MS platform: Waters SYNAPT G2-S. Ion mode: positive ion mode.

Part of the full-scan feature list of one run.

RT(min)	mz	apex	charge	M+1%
14.14	691.509	4.9e2	-	-
14.14	132.049	4.7e2	-	-
14.19	229.117	6.6e2	-	-
14.19	128.112	5.8e2	-	-
14.19	723.076	4.5e2	-	-
14.23	666.661	8.2e2	-	-
14.25	457.280	1.2e3	-	-
14.25	584.490	5.7e2	-	-
14.25	624.489	5.4e2	-	-
14.29	839.323	1.1e3	-	-
14.29	635.515	5.5e2	2	73
14.32	947.779	1.1e3	1	60
14.32	565.328	5.4e2	-	-
14.32	228.266	5.1e2	-	-
14.34	719.547	1.3e3	-	-
14.34	733.572	7.7e2	-	-
14.34	435.375	7.0e2	-	-
14.34	551.519	6.6e2	-	-
14.34	677.500	5.2e2	1	51
14.34	693.553	4.5e2	-	-
14.35	391.347	1.4e3	-	-
14.35	705.531	1.1e3	-	-
14.35	134.065	8.5e2	-	-
14.35	413.329	8.1e2	-	-
14.36	691.517	8.7e2	-	-
14.36	385.276	7.8e2	-	-
14.36	182.185	7.8e2	-	-
14.36	242.923	5.4e2	-	-
14.41	720.549	6.9e2	-	-
14.41	931.799	5.8e2	-	-
14.41	717.533	5.2e2	-	-
14.41	140.076	5.0e2	-	-
14.41	231.133	4.6e2	-	-
14.43	522.610	2.1e3	1	40
14.43	747.580	5.2e2	-	-
14.45	947.772	8.6e2	-	-
14.45	122.918	6.6e2	-	-
14.45	621.393	4.7e2	-	-
14.47	840.326	5.4e2	-	-
14.47	258.897	5.0e2	-	-
14.49	752.616	1.9e3	1	39
14.49	694.054	4.8e2	-	-
14.51	489.220	5.2e2	-	-
14.51	301.075	4.8e2	-	-
14.54	338.343	2.0e3	1	35
14.54	99.505	1.2e3	-	-
14.54	122.957	1.0e3	-	-
14.54	174.085	6.9e2	-	-
14.54	145.948	4.5e2	-	-
14.58	99.962	1.4e3	-	-
14.58	248.860	7.6e2	-	-
14.58	91.498	5.6e2	-	-
14.58	88.995	4.6e2	-	-
14.59	98.954	2.1e4	-	-
14.59	139.982	1.3e4	-	-
14.59	214.914	8.3e3	-	-
14.59	100.950	7.4e3	-	-
14.59	141.977	5.4e3	1	10
14.59	232.888	4.2e3	-	-
14.59	124.958	3.6e3	-	-
14.59	115.957	1.9e3	-	-
14.59	165.985	1.9e3	-	-
14.59	90.500	1.8e3	-	-
14.59	230.887	1.7e3	-	-
14.59	234.883	1.4e3	-	-
14.59	250.860	1.3e3	-	-
14.59	126.953	1.3e3	-	-
14.59	182.957	1.2e3	-	-
14.59	140.989	1.2e3	-	-
14.59	143.953	1.1e3	-	-
14.59	102.947	1.1e3	-	-
14.59	110.002	8.3e2	-	-
14.59	78.992	7.1e2	-	-
14.59	167.981	6.5e2	-	-
14.59	117.953	6.2e2	-	-
14.59	133.968	5.4e2	-	-
14.59	100.503	5.0e2	-	-
14.59	87.997	4.7e2	-	-
14.59	243.882	4.7e2	-	-
14.59	137.101	4.5e2	-	-
14.65	84.952	5.8e3	-	-
14.65	453.793	1.8e3	-	-
14.65	184.880	1.1e3	-	-
14.65	97.984	5.9e2	-	-
14.74	111.085	4.3e3	-	-
14.74	153.107	3.5e3	-	-
14.74	453.794	2.8e3	-	-
14.74	150.096	1.9e3	-	-
14.74	164.113	1.6e3	-	-
14.74	109.069	1.4e3	-	-
14.74	449.800	1.4e3	-	-
14.74	138.097	9.9e2	-	-
14.74	151.092	9.6e2	-	-
14.74	149.076	8.7e2	-	-
14.74	153.097	7.5e2	-	-
14.85	133.922	5.9e2	-	-
14.88	101.943	1.9e3	-	-
14.88	131.923	8.3e2	-	-
14.88	142.970	7.5e2	-	-
